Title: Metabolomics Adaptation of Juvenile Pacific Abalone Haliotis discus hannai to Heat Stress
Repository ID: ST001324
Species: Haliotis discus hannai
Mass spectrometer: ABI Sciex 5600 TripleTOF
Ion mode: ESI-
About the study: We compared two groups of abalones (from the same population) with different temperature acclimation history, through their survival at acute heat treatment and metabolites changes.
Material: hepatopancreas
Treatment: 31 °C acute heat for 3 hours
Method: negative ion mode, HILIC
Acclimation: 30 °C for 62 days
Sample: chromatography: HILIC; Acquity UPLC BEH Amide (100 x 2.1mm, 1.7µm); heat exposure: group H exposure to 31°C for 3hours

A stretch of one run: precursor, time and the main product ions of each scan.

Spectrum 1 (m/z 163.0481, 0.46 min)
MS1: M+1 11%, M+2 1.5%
mass_to_charge = [91.056, 101.038, 117.033]
intensity = [100, 7, 12]

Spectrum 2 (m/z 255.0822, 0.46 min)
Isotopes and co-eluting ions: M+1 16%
mass_to_charge = [42.000, 61.987, 79.954, 80.969, 92.024, 93.032, 113.063, 120.023, 126.948, 137.060, 155.990, 158.976, 170.004, 171.987, 175.056, 183.012, 184.021, 191.105, 197.025, 197.998, 199.014, 218.888]
intensity = [15, 5, 9, 7, 7, 16, 5, 9, 5, 7, 38, 5, 5, 5, 5, 7, 5, 100, 5, 5, 5, 5]

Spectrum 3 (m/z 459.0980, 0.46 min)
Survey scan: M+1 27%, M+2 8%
mass_to_charge = [96.959, 241.001, 379.114]
intensity = [31, 100, 7]

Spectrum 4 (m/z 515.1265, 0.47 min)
mass_to_charge = [96.959, 240.999, 459.081]
intensity = [26, 100, 23]

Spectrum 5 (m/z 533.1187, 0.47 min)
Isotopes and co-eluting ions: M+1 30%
mass_to_charge = [96.958, 241.005, 528.925]
intensity = [20, 100, 12]

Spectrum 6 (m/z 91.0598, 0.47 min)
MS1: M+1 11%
mass_to_charge = [45.000, 59.966, 64.007, 74.997, 75.963]
intensity = [29, 100, 29, 33, 100]

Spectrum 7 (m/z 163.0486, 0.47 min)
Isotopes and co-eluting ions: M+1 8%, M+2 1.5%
mass_to_charge = [91.056, 101.038, 117.033]
intensity = [100, 7, 10]

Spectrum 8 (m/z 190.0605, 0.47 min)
mass_to_charge = [91.056]
intensity = [100]

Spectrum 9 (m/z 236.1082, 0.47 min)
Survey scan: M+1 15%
mass_to_charge = [61.990, 79.958, 80.967, 91.055, 99.011, 126.132]
intensity = [6, 100, 14, 83, 6, 6]

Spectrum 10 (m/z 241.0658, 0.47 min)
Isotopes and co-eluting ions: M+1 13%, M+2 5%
mass_to_charge = [61.988, 71.012, 79.958, 81.037, 85.029, 92.028, 93.034, 96.960, 99.046, 108.027, 113.024, 115.004, 120.023, 129.058, 143.035, 155.990, 170.003, 177.093, 183.014, 184.002, 197.029, 222.990]
intensity = [14, 6, 18, 19, 6, 4, 7, 63, 4, 4, 15, 4, 13, 4, 39, 41, 4, 100, 4, 9, 6, 13]

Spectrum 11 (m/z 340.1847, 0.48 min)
mass_to_charge = [61.989, 79.959, 80.969, 95.952, 99.008, 126.951, 170.001, 183.014, 184.015, 185.015, 187.016, 198.030, 259.052, 260.069, 263.258]
intensity = [5, 7, 5, 5, 5, 5, 5, 43, 27, 5, 5, 5, 5, 100, 5]

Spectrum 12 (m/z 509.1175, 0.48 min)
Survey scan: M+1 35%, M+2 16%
mass_to_charge = [96.960, 241.001, 242.997, 421.041, 429.142]
intensity = [28, 100, 5, 11, 4]

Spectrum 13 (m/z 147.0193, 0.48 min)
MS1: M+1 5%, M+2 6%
mass_to_charge = [46.998]
intensity = [100]

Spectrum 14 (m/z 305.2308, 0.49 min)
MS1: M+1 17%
mass_to_charge = [63.964, 79.959, 80.964, 96.960, 123.056]
intensity = [8, 100, 5, 9, 6]

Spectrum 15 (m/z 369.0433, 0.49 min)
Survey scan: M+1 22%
mass_to_charge = [46.996, 79.960, 80.964, 96.963, 126.910, 151.007, 161.023, 163.009, 177.016, 199.008, 202.993, 205.018, 217.012, 244.005, 269.052, 281.049, 283.020, 289.066, 305.217, 307.029, 313.037, 323.024]
intensity = [7, 10, 7, 10, 7, 10, 10, 17, 18, 10, 13, 100, 64, 13, 10, 10, 29, 13, 40, 10, 10, 10]

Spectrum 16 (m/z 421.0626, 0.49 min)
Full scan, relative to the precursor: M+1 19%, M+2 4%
mass_to_charge = [75.008, 135.032, 192.003, 205.014, 217.014, 219.031, 231.025, 241.014, 243.032, 247.029, 257.012, 259.027, 273.031, 275.020, 285.007, 287.022, 303.009, 332.017, 335.043, 375.040, 393.044, 403.033]
intensity = [18, 83, 19, 26, 34, 47, 28, 100, 25, 44, 75, 40, 20, 38, 73, 25, 26, 20, 16, 30, 57, 16]

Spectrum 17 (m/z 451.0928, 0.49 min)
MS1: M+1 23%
mass_to_charge = [96.960, 166.965, 241.005, 371.115, 393.052, 421.041]
intensity = [51, 5, 100, 5, 5, 27]

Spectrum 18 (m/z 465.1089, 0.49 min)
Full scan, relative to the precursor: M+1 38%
mass_to_charge = [96.959, 240.999, 385.127, 451.065, 451.325]
intensity = [52, 100, 8, 17, 5]

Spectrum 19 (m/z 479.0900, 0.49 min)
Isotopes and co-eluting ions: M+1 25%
mass_to_charge = [96.959, 241.005, 465.081]
intensity = [20, 100, 10]

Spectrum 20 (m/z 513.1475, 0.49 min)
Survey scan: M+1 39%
mass_to_charge = [96.959, 180.991, 240.999, 243.005, 271.063, 394.902, 435.303, 451.337, 479.098, 486.323]
intensity = [12, 5, 100, 5, 5, 5, 5, 10, 12, 5]

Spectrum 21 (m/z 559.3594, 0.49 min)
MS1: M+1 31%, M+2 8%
mass_to_charge = [59.014, 80.966, 241.003, 243.005, 317.076, 479.277, 501.121, 513.121, 557.619]
intensity = [7, 7, 34, 7, 7, 7, 7, 100, 7]

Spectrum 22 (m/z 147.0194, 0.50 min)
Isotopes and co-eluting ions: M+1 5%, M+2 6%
mass_to_charge = [46.996, 61.988]
intensity = [100, 7]

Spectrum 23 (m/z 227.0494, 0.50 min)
mass_to_charge = [42.000, 46.995, 59.014, 61.990, 79.955, 83.048, 92.028, 93.039, 96.958, 120.020, 120.902, 155.986, 163.075, 170.001, 183.012, 184.021]
intensity = [5, 5, 9, 5, 24, 5, 5, 5, 7, 7, 5, 35, 100, 7, 7, 5]

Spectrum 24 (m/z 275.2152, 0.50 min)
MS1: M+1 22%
mass_to_charge = [42.000, 44.997, 59.013, 61.990, 79.958, 80.971, 84.004, 91.055, 96.960, 99.016, 110.985, 119.032, 119.994, 121.094, 124.011, 124.998, 125.998, 152.002, 163.043, 177.020, 195.149, 239.072]
intensity = [6, 6, 31, 24, 100, 12, 6, 51, 18, 6, 12, 6, 6, 6, 18, 6, 6, 12, 12, 6, 12, 12]

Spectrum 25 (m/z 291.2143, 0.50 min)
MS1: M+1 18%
mass_to_charge = [79.959, 80.964]
intensity = [100, 6]

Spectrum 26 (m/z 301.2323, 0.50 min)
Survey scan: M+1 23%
mass_to_charge = [59.013, 61.987, 75.014, 79.956, 80.966, 83.049, 96.959, 98.961, 107.085, 108.019, 118.981, 121.106, 129.047, 130.066, 134.988, 167.114, 223.145, 229.021, 241.151, 254.957, 284.990, 291.201]
intensity = [100, 30, 7, 45, 7, 15, 22, 7, 7, 7, 7, 7, 7, 7, 22, 15, 15, 15, 15, 37, 15, 89]

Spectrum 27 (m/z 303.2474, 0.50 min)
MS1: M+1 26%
mass_to_charge = [59.013, 79.959, 80.965, 96.959]
intensity = [8, 53, 6, 100]

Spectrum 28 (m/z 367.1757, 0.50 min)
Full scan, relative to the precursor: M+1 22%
mass_to_charge = [73.032, 79.956, 80.969, 96.960, 99.047, 101.026, 111.008, 113.029, 129.016, 149.005, 153.024, 169.071, 169.997, 183.014, 184.026, 195.114, 197.029, 198.030, 203.049, 283.261, 303.088, 323.259]
intensity = [10, 40, 10, 40, 10, 20, 30, 10, 100, 20, 20, 10, 10, 73, 20, 10, 20, 10, 10, 74, 20, 20]

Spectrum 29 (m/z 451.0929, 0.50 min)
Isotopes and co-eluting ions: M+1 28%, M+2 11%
mass_to_charge = [96.959, 241.001, 367.159, 371.115]
intensity = [33, 100, 23, 5]

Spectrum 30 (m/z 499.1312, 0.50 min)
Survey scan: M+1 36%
mass_to_charge = [60.996, 96.959, 119.975, 126.907, 138.940, 163.039, 167.051, 222.003, 235.047, 241.001, 241.999, 243.003, 255.053, 255.217, 257.005, 299.086, 303.207, 399.295, 439.335, 451.071, 451.313, 497.563]
intensity = [4, 39, 9, 4, 4, 4, 4, 4, 4, 100, 4, 9, 4, 4, 9, 4, 4, 9, 9, 18, 9, 9]
